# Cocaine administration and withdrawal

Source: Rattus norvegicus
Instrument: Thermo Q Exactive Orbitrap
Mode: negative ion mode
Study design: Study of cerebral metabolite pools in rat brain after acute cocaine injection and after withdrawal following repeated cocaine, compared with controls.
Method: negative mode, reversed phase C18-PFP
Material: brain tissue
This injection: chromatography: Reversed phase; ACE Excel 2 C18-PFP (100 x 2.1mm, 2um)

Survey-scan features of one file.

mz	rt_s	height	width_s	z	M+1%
882.1	192	7.6e3	4	-	-
908.3	192	5.7e3	6	-	-
223.2	192	7.1e3	3	-	-
711.6	192	5.8e3	2	-	-
490.2	192	5.2e3	6	-	-
879.5	193	8.6e3	2	-	-
975.3	193	1.6e4	3	1	17
974.6	193	1.1e4	2	-	-
750.9	193	6.1e3	2	-	-
827.1	194	9.2e3	2	-	-
826.4	194	8.6e3	4	-	-
987.7	194	8.4e3	3	-	-
488.2	194	8.7e3	3	1	30
285.2	194	8.2e3	2	-	-
158.1	194	6.4e3	2	-	-
772.5	195	8.6e3	4	-	-
286.1	195	5.2e3	2	1	31
320.0	196	5.5e3	3	-	-
391.2	196	8.1e3	4	-	-
302.3	196	5.4e3	4	-	-
359.2	197	6.1e3	3	-	-
958.9	197	5.9e3	5	-	-
807.0	197	5.5e3	6	1	35
812.2	198	1.3e4	2	1	20
982.7	198	6.9e3	3	-	-
951.0	198	5.2e3	5	-	-
932.5	198	6.1e3	5	-	-
943.8	198	5.2e3	4	-	-
197.0	199	9.1e3	3	-	-
943.3	199	9.0e3	4	1	89
590.4	199	6.7e3	3	-	-
322.2	199	7.5e3	2	-	-
216.1	199	5.7e3	2	-	-
787.4	199	1.5e4	1	1	28
588.2	199	5.4e3	4	-	-
476.3	200	1.0e4	2	1	28
240.0	200	9.1e3	2	-	-
243.2	200	7.7e3	2	-	-
815.7	200	7.5e3	2	-	-
862.1	201	8.5e3	2	-	-
946.7	201	7.0e3	3	-	-
873.3	201	5.3e3	3	-	-
986.8	201	5.7e3	3	1	47
304.1	202	1.7e4	2	1	16
995.2	202	1.4e4	2	-	-
867.7	202	1.3e4	2	1	51
405.3	202	8.3e3	2	1	26
314.3	202	5.4e3	3	-	-
350.2	202	2.2e4	2	1	28
797.2	202	1.0e4	3	-	-
421.3	202	6.5e3	2	-	-
796.5	202	6.3e3	4	-	-
359.3	202	5.3e3	3	-	-
945.7	203	6.3e3	3	-	-
553.0	203	5.6e3	3	-	-
929.6	203	1.7e4	4	1	66
431.2	203	1.6e4	2	1	20
213.1	203	1.1e4	2	-	-
935.1	204	1.8e4	3	-	-
460.1	204	1.1e4	2	1	20
292.2	204	1.0e4	2	1	23
190.1	204	1.7e4	3	1	17
605.1	204	7.1e3	3	1	38
965.5	204	5.9e3	5	-	-
322.2	204	5.8e3	3	-	-
931.8	205	1.9e4	3	1	70
957.7	205	8.1e3	4	-	-
633.4	205	7.6e3	5	-	-
488.4	205	6.9e3	2	-	-
815.4	205	9.2e3	2	-	-
329.2	205	8.1e3	2	-	-
813.0	205	6.9e3	3	-	-
818.5	206	9.2e3	2	-	-
898.3	206	8.5e3	3	-	-
787.6	206	6.8e3	4	-	-
887.4	206	6.0e3	5	1	56
281.2	207	1.7e4	2	1	26
752.4	207	1.4e4	3	1	56
324.3	207	1.1e4	2	1	22
783.2	207	9.1e3	3	-	-
997.0	207	7.2e3	3	-	-
619.2	207	6.6e3	6	-	-
393.2	207	5.4e3	2	-	-
982.2	207	1.3e4	2	1	64
774.3	207	1.2e4	3	-	-
939.1	207	8.1e3	2	-	-
635.2	207	7.8e3	4	-	-
577.6	207	6.5e3	2	-	-
866.7	208	2.6e4	2	1	28
634.6	208	2.4e4	3	1	8
993.6	208	2.3e4	3	1	57
925.6	208	1.9e4	2	1	30
381.3	208	1.1e4	2	1	31
979.1	208	1.0e4	2	1	52
809.4	208	9.0e3	3	-	-
982.9	208	7.6e3	3	-	-
989.8	208	6.0e3	2	-	-
419.3	208	5.9e3	2	1	31
802.5	208	5.4e3	3	-	-
936.5	208	2.1e4	2	-	-
